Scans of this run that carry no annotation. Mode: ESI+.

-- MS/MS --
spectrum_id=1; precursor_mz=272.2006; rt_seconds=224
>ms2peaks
    159.068 341
    160.062 90
    172.074 302
    175.064 87
    184.073 514
    185.085 167
    186.084 80
    198.087 77
    270.183 581
    272.197 1000

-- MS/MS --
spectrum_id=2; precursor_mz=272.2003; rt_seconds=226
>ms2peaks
    159.065 580
    168.084 117
    172.073 402
    175.063 127
    184.073 495
    185.081 163
    186.087 113
    188.057 78
    270.185 699
    272.200 1000

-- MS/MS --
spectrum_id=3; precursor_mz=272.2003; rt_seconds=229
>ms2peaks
    159.067 418
    160.071 59
    172.074 218
    173.081 129
    175.057 98
    184.074 403
    185.081 153
    186.092 55
    270.183 389
    272.202 1000

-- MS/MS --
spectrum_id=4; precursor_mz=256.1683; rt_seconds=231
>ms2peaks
    156.076 175
    159.069 437
    172.068 336
    175.061 270
    183.074 278
    184.074 582
    185.077 169
    186.053 235
    196.074 172
    198.089 1000

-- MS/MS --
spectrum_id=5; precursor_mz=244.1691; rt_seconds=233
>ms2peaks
    159.067 558
    160.074 145
    172.077 135
    175.065 115
    184.072 290
    185.081 143
    186.087 71
    200.096 48
    242.157 92
    244.169 1000

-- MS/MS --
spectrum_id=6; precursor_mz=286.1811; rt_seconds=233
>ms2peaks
    159.067 544
    175.064 355
    183.070 206
    184.074 373
    186.057 276
    188.069 333
    199.094 268
    268.170 219
    284.197 272
    286.184 1000

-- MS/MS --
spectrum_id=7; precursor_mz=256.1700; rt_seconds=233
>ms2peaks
    158.056 235
    159.064 452
    172.074 323
    183.065 484
    184.072 865
    185.082 258
    186.052 452
    198.088 1000
    199.096 229
    212.108 271

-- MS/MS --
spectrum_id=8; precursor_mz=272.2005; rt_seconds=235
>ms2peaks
    159.066 356
    160.069 39
    168.079 52
    172.076 210
    173.079 109
    184.076 213
    185.079 74
    186.086 105
    270.185 366
    272.200 1000

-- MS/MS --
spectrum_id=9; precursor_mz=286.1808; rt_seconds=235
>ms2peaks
    146.057 302
    158.055 245
    172.072 262
    174.049 225
    175.062 493
    184.073 252
    186.059 248
    188.067 379
    198.089 319
    286.180 1000

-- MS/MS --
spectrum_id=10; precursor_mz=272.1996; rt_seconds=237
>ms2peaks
    159.065 412
    168.083 39
    172.073 148
    184.075 213
    185.080 106
    186.089 99
    188.065 39
    198.092 46
    270.184 431
    272.199 1000

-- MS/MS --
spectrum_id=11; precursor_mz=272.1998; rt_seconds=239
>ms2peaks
    159.065 324
    160.067 67
    172.076 160
    175.063 111
    184.073 377
    185.080 206
    186.085 120
    198.089 56
    270.184 382
    272.198 1000

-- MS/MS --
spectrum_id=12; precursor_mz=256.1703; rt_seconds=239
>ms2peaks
    146.056 352
    159.065 961
    160.059 297
    162.049 531
    163.056 266
    172.068 297
    175.060 1000
    184.075 641
    185.079 375
    186.062 617

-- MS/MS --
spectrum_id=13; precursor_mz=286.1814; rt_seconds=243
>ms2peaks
    146.056 128
    159.066 204
    172.074 182
    175.063 251
    183.064 212
    184.070 116
    186.086 125
    188.068 128
    198.092 269
    286.180 1000

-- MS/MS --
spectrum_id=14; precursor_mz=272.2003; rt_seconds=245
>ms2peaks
    159.066 522
    160.071 115
    172.077 308
    173.082 60
    175.062 74
    184.076 521
    185.082 212
    186.088 77
    270.185 415
    272.200 1000

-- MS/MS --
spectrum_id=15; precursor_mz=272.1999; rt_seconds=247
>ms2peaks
    159.066 427
    160.069 51
    172.075 209
    173.081 62
    175.061 74
    184.075 314
    185.081 135
    186.085 71
    270.183 362
    272.199 1000

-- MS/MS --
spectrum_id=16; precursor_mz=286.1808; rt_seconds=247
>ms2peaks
    158.058 309
    159.066 383
    162.054 260
    172.076 200
    175.059 300
    183.066 237
    184.073 217
    186.081 164
    198.089 443
    286.179 1000

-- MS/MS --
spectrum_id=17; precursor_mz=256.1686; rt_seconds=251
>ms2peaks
    146.060 181
    159.066 572
    172.074 412
    174.055 174
    175.062 1000
    184.076 667
    185.081 288
    186.055 942
    200.073 146
    256.167 805

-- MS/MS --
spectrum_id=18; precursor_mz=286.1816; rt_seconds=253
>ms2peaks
    159.066 724
    172.075 268
    175.061 388
    184.075 413
    185.080 164
    186.080 148
    188.070 153
    198.090 400
    240.132 122
    286.180 1000

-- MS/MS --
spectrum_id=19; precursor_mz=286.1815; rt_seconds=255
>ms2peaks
    158.059 125
    159.068 336
    172.076 214
    175.062 166
    184.075 596
    185.081 120
    198.090 584
    199.096 129
    212.111 114
    286.180 1000

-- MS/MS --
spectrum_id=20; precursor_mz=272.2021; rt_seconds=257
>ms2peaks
    159.067 484
    160.071 50
    168.079 42
    172.076 216
    173.080 61
    184.075 347
    185.081 172
    186.088 70
    270.186 420
    272.201 1000

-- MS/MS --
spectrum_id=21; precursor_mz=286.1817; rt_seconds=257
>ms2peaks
    158.058 125
    159.066 377
    162.051 103
    172.076 119
    175.062 146
    183.066 138
    184.075 309
    198.090 506
    199.095 117
    286.179 1000

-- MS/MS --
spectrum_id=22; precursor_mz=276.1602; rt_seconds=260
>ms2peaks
    147.063 123
    159.067 219
    172.072 79
    175.061 600
    176.065 78
    188.063 92
    202.086 145
    273.201 306
    274.182 1000
    276.160 134

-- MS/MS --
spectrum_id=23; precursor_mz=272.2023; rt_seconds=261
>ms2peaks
    159.067 398
    160.072 44
    168.080 43
    172.075 260
    173.081 44
    184.075 410
    185.081 165
    186.086 77
    270.186 408
    272.201 1000

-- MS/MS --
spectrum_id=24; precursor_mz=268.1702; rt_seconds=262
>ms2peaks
    159.066 261
    160.071 22
    168.079 120
    172.074 141
    173.083 27
    184.075 1000
    185.082 440
    186.088 116
    198.090 61
    199.096 42

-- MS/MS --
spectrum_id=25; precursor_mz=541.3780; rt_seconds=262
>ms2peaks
    158.057 21
    184.075 38
    270.186 1000
    271.186 242
    272.201 874
    273.206 111
    274.175 29
    286.175 22
    300.113 32
    538.399 25

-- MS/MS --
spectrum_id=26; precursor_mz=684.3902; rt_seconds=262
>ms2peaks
    168.002 28
    168.076 22
    172.100 21
    270.185 1000
    271.190 141
    272.198 757
    273.201 109
    437.176 39
    438.200 26
    575.123 34

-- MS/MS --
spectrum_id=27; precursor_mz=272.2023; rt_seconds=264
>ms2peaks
    159.067 433
    160.071 52
    172.075 237
    173.080 56
    184.074 265
    185.081 147
    186.087 67
    198.090 32
    270.185 343
    272.201 1000

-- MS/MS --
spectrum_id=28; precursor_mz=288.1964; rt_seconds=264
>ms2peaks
    158.060 65
    159.066 322
    162.052 88
    172.075 117
    175.061 110
    184.073 159
    186.086 95
    198.089 151
    286.178 375
    288.195 1000

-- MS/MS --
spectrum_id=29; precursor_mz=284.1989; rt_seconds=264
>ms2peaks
    158.058 504
    159.066 717
    160.073 262
    172.074 322
    183.067 269
    184.073 1000
    185.079 258
    186.055 312
    198.089 804
    212.104 275

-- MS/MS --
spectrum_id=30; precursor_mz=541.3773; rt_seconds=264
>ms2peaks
    175.064 43
    185.071 48
    205.068 38
    261.191 32
    270.184 1000
    271.191 271
    272.200 899
    273.201 289
    286.183 38
    320.193 42

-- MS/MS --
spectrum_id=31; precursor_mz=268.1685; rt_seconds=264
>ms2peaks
    159.067 419
    160.074 49
    168.079 91
    172.074 203
    184.074 1000
    185.082 334
    186.088 148
    198.089 111
    199.099 34
    200.106 34

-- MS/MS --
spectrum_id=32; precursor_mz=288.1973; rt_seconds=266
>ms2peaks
    159.066 445
    162.053 101
    172.075 156
    175.059 93
    184.074 222
    185.081 72
    186.087 121
    198.090 190
    286.180 351
    288.196 1000

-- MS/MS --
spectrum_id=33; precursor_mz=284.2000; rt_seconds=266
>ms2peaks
    158.058 184
    159.066 538
    172.075 270
    175.060 212
    184.075 876
    185.081 203
    186.056 224
    198.089 1000
    212.104 212
    226.120 257

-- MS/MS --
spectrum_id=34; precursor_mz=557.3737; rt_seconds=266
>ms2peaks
    199.106 69
    263.142 61
    270.183 1000
    271.188 225
    272.201 810
    273.206 204
    286.179 878
    287.180 78
    288.197 368
    289.196 131

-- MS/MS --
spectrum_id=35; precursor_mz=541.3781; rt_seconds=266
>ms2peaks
    186.086 44
    270.184 1000
    271.184 197
    272.201 857
    273.202 185
    274.197 75
    275.167 49
    279.211 44
    288.192 57
    437.186 51

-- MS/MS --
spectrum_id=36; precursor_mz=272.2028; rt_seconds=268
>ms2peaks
    159.067 393
    160.072 46
    172.075 241
    173.080 54
    175.061 45
    184.075 386
    185.080 154
    186.088 51
    270.186 382
    272.201 1000

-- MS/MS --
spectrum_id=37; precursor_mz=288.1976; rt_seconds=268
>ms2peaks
    158.057 81
    159.067 355
    162.055 114
    172.076 96
    175.061 117
    184.074 158
    186.083 107
    198.090 169
    286.180 332
    288.196 1000

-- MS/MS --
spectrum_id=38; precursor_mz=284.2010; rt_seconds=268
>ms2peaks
    158.060 231
    159.066 480
    162.054 205
    172.077 240
    174.053 200
    175.060 246
    184.075 688
    185.084 220
    186.059 262
    198.091 1000

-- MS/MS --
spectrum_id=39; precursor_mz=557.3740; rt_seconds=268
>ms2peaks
    185.079 74
    270.185 1000
    271.188 236
    272.200 962
    274.179 60
    284.195 130
    286.182 806
    287.183 168
    288.193 752
    289.204 142

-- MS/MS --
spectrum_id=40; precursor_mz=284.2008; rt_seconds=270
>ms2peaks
    146.058 205
    158.060 202
    159.065 440
    172.074 232
    183.067 270
    184.074 675
    186.057 267
    198.091 1000
    226.120 186
    284.201 582

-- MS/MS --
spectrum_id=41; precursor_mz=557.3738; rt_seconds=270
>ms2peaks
    172.077 64
    198.083 66
    270.184 752
    271.186 117
    272.198 1000
    273.206 194
    284.202 211
    286.181 568
    287.187 115
    288.195 444

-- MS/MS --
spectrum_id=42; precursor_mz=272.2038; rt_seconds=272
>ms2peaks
    159.068 447
    160.072 46
    168.080 31
    172.076 234
    173.082 44
    184.076 331
    185.082 164
    186.088 60
    270.187 391
    272.203 1000

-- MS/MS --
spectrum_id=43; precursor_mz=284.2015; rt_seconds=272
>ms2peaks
    159.067 633
    172.074 399
    174.057 250
    175.062 359
    183.066 220
    184.076 1000
    185.078 209
    186.057 376
    198.091 918
    284.199 842

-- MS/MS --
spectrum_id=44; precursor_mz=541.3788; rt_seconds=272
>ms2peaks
    270.184 888
    271.187 173
    272.200 1000
    273.205 152

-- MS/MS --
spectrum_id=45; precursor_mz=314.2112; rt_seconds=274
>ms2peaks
    158.058 387
    159.066 422
    172.077 636
    175.059 279
    184.072 962
    185.081 331
    188.068 273
    212.101 396
    225.039 261
    314.212 1000

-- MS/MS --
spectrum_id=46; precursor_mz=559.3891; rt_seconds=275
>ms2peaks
    163.037 87
    252.184 73
    270.178 122
    272.199 1000
    273.198 192
    274.183 66
    286.177 104
    288.193 659
    289.200 83
    462.204 68

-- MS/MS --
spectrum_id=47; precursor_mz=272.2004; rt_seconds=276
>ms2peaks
    146.057 59
    159.066 283
    160.070 56
    172.076 172
    175.062 129
    184.075 208
    185.082 105
    188.068 60
    270.185 321
    272.199 1000

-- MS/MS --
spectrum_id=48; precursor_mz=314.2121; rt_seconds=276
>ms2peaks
    158.060 223
    159.066 565
    160.073 196
    172.073 507
    175.061 260
    176.067 160
    184.074 611
    186.088 142
    196.074 149
    314.211 1000

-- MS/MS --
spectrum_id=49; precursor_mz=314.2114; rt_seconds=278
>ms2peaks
    159.066 409
    160.072 132
    162.055 93
    172.075 284
    174.052 109
    175.061 147
    184.074 131
    186.086 102
    188.067 152
    314.209 1000

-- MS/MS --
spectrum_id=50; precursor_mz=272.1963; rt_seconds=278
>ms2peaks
    159.066 233
    172.072 292
    175.060 77
    184.074 230
    185.085 178
    186.060 163
    187.064 65
    188.070 51
    270.182 327
    272.198 1000

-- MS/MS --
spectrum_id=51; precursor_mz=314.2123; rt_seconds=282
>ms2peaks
    158.058 212
    159.067 486
    160.071 153
    162.053 129
    172.073 285
    174.053 93
    175.060 114
    184.075 240
    296.200 118
    314.210 1000

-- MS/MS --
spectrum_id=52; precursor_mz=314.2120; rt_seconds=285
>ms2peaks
    158.059 148
    159.066 367
    160.073 122
    172.074 271
    175.062 204
    184.076 333
    185.083 82
    188.073 81
    210.093 86
    314.211 1000

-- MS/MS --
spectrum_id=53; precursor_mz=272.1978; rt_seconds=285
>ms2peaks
    146.059 142
    159.065 505
    172.078 272
    173.080 158
    175.060 183
    184.075 508
    185.085 247
    186.085 208
    270.184 492
    272.200 1000

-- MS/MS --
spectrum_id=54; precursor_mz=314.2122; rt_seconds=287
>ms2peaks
    158.060 108
    159.066 307
    162.054 108
    172.075 302
    175.060 149
    176.067 94
    184.075 212
    185.082 91
    188.069 90
    314.211 1000

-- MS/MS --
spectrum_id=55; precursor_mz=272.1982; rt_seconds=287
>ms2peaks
    130.059 67
    159.065 322
    160.075 115
    172.071 98
    175.069 160
    182.092 137
    184.076 133
    185.080 137
    270.190 191
    272.198 1000

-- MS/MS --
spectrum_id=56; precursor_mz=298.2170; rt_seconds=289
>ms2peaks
    158.057 44
    159.067 389
    160.071 60
    172.074 322
    173.080 119
    184.076 128
    185.084 36
    210.088 74
    296.200 260
    298.216 1000

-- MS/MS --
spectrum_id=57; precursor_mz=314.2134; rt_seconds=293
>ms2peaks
    146.059 92
    159.065 251
    172.075 201
    174.054 99
    175.060 176
    184.074 112
    188.070 101
    198.090 90
    312.229 114
    314.211 1000

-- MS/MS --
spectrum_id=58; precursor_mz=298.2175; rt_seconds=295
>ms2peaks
    159.068 253
    172.074 237
    173.078 55
    184.075 267
    185.079 124
    186.085 93
    210.085 61
    211.092 49
    296.200 130
    298.215 1000

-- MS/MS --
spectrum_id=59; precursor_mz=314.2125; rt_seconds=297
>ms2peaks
    146.057 120
    159.064 190
    172.075 118
    174.056 85
    175.062 244
    184.072 95
    188.068 119
    198.090 105
    312.226 113
    314.211 1000

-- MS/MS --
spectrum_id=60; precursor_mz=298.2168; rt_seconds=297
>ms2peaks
    159.066 338
    168.079 42
    172.076 255
    173.083 62
    184.075 337
    185.080 252
    186.089 71
    198.089 45
    296.202 56
    298.216 1000

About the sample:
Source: Pseudomonas aeruginosa
Acquired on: microTOF LC
Preparation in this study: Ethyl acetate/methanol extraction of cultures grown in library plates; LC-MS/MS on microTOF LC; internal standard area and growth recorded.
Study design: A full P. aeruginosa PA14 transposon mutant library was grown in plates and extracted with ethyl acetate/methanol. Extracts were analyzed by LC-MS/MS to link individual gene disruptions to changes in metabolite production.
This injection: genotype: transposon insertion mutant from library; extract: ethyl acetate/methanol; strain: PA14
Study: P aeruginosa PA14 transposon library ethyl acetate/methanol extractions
